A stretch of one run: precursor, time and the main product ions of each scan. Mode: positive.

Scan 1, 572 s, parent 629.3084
123.042 / 100; 137.057 / 50; 181.082 / 39; 195.098 / 66; 197.077 / 48; 209.078 / 48; 255.120 / 52; 311.147 / 40; 329.156 / 69; 341.156 / 36

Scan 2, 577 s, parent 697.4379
117.091 / 17; 123.042 / 17; 123.081 / 14; 131.070 / 27; 137.057 / 20; 209.078 / 18; 237.109 / 17; 295.149 / 14; 673.758 / 17; 697.434 / 100

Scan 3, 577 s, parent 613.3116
123.041 / 100; 123.079 / 47; 181.082 / 92; 195.098 / 53; 197.077 / 54; 209.077 / 63; 237.109 / 79; 295.150 / 49; 311.145 / 63; 329.154 / 71

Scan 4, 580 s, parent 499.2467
123.041 / 100; 123.080 / 58; 137.057 / 55; 179.105 / 39; 181.083 / 89; 195.098 / 38; 209.078 / 42; 235.129 / 53; 237.108 / 57; 255.118 / 57

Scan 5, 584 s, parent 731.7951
123.041 / 19; 131.069 / 32; 137.058 / 19; 195.100 / 17; 255.118 / 20; 329.156 / 19; 385.178 / 17; 707.454 / 21; 707.782 / 19; 731.789 / 100

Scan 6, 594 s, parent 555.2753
123.041 / 100; 123.080 / 61; 137.056 / 54; 181.083 / 71; 193.083 / 43; 209.078 / 56; 223.094 / 47; 237.109 / 59; 311.143 / 50; 553.292 / 46

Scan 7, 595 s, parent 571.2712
123.041 / 100; 137.056 / 51; 181.083 / 60; 195.100 / 48; 197.078 / 53; 237.108 / 58; 255.119 / 44; 267.119 / 39; 313.161 / 40; 329.155 / 49

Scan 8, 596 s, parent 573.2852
123.041 / 100; 123.080 / 52; 137.057 / 39; 181.082 / 62; 197.078 / 39; 255.118 / 48; 295.152 / 35; 311.146 / 36; 329.157 / 73; 571.469 / 52

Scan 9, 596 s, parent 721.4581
117.091 / 21; 123.041 / 29; 123.080 / 21; 131.070 / 18; 137.058 / 24; 193.082 / 22; 255.119 / 28; 697.447 / 24; 697.781 / 17; 721.455 / 100

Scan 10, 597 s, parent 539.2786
123.041 / 69; 123.080 / 57; 181.083 / 89; 193.084 / 40; 195.099 / 40; 235.131 / 50; 237.110 / 62; 256.263 / 41; 282.278 / 100; 295.150 / 67

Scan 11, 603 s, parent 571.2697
123.041 / 100; 123.080 / 74; 137.058 / 87; 181.083 / 76; 193.082 / 50; 197.078 / 70; 235.133 / 47; 237.108 / 49; 251.124 / 54; 255.120 / 60

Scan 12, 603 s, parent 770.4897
117.091 / 24; 123.041 / 19; 123.080 / 17; 131.070 / 21; 175.132 / 17; 181.083 / 18; 197.077 / 16; 209.078 / 17; 237.109 / 22; 770.484 / 100

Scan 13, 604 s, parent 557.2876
123.042 / 100; 123.081 / 59; 137.057 / 65; 179.068 / 56; 181.083 / 89; 195.098 / 85; 209.077 / 65; 237.108 / 78; 255.119 / 62; 295.149 / 60

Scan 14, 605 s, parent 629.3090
123.042 / 79; 137.057 / 64; 181.083 / 75; 195.099 / 60; 197.078 / 83; 209.078 / 53; 311.146 / 59; 323.145 / 70; 329.156 / 100; 341.155 / 56

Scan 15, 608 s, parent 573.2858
123.041 / 100; 123.081 / 53; 137.057 / 43; 181.082 / 55; 195.099 / 59; 197.077 / 38; 237.111 / 47; 255.119 / 62; 329.157 / 74; 571.465 / 58

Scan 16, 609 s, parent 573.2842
123.042 / 100; 123.080 / 54; 137.056 / 50; 181.083 / 50; 195.098 / 47; 197.077 / 64; 211.094 / 43; 237.110 / 52; 329.156 / 81; 571.465 / 48

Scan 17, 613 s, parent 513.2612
97.065 / 59; 123.041 / 100; 123.079 / 52; 137.057 / 47; 181.084 / 69; 195.099 / 52; 197.078 / 48; 209.076 / 73; 223.093 / 46; 237.107 / 58

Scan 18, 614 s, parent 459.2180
97.065 / 40; 113.059 / 29; 123.042 / 100; 123.081 / 100; 137.058 / 53; 139.073 / 36; 181.082 / 43; 197.078 / 38; 255.120 / 81; 269.135 / 35

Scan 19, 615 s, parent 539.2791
123.042 / 74; 123.079 / 42; 181.083 / 52; 195.099 / 40; 209.076 / 49; 237.109 / 67; 282.278 / 100; 283.282 / 44; 295.150 / 46; 537.259 / 40

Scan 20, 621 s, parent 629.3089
123.041 / 88; 137.056 / 66; 181.082 / 40; 195.099 / 55; 197.077 / 42; 209.076 / 53; 237.109 / 61; 255.121 / 58; 329.154 / 100; 627.530 / 76

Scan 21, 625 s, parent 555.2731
123.041 / 95; 123.080 / 100; 181.083 / 83; 195.099 / 59; 209.079 / 56; 235.131 / 45; 237.109 / 68; 251.127 / 48; 295.149 / 54; 553.292 / 55

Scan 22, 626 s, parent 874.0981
115.074 / 8; 117.090 / 11; 123.041 / 10; 131.070 / 9; 137.057 / 7; 175.133 / 9; 197.077 / 9; 872.221 / 23; 872.562 / 35; 874.098 / 100

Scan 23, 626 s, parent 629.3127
123.042 / 78; 123.080 / 49; 181.083 / 49; 195.099 / 52; 197.077 / 49; 209.078 / 51; 255.120 / 48; 311.143 / 49; 329.155 / 100; 627.526 / 87

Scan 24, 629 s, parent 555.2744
123.041 / 100; 123.080 / 95; 137.058 / 64; 137.095 / 45; 181.083 / 57; 195.100 / 46; 209.076 / 56; 237.110 / 79; 295.150 / 54; 553.289 / 46

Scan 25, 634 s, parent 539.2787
123.042 / 45; 123.079 / 63; 124.086 / 30; 181.083 / 29; 193.083 / 33; 195.099 / 31; 237.110 / 36; 282.280 / 100; 295.151 / 44; 539.275 / 27

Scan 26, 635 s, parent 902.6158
99.081 / 7; 115.076 / 7; 117.091 / 14; 123.042 / 8; 123.081 / 8; 131.070 / 10; 137.058 / 7; 175.133 / 11; 233.175 / 8; 902.617 / 100

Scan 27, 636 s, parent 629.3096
123.041 / 63; 123.081 / 52; 137.057 / 44; 195.098 / 40; 209.078 / 40; 237.107 / 37; 255.121 / 41; 295.150 / 37; 311.146 / 41; 329.155 / 100

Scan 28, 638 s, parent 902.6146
117.090 / 12; 123.042 / 10; 123.080 / 6; 131.069 / 6; 175.134 / 12; 181.084 / 6; 197.078 / 6; 233.174 / 9; 255.118 / 6; 902.615 / 100

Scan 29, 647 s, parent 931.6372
117.091 / 12; 123.042 / 8; 157.101 / 5; 157.124 / 5; 175.133 / 14; 181.084 / 5; 186.124 / 5; 209.080 / 5; 233.173 / 11; 931.637 / 100

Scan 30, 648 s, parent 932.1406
87.045 / 6; 99.081 / 5; 115.074 / 10; 117.090 / 20; 175.132 / 14; 186.122 / 6; 233.175 / 8; 471.218 / 6; 930.626 / 14; 932.140 / 100

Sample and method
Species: Homo sapiens
MS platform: maXis
Extract: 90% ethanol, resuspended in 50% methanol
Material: feces (swab extract)
Method: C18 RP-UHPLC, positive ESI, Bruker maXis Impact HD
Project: feeding study
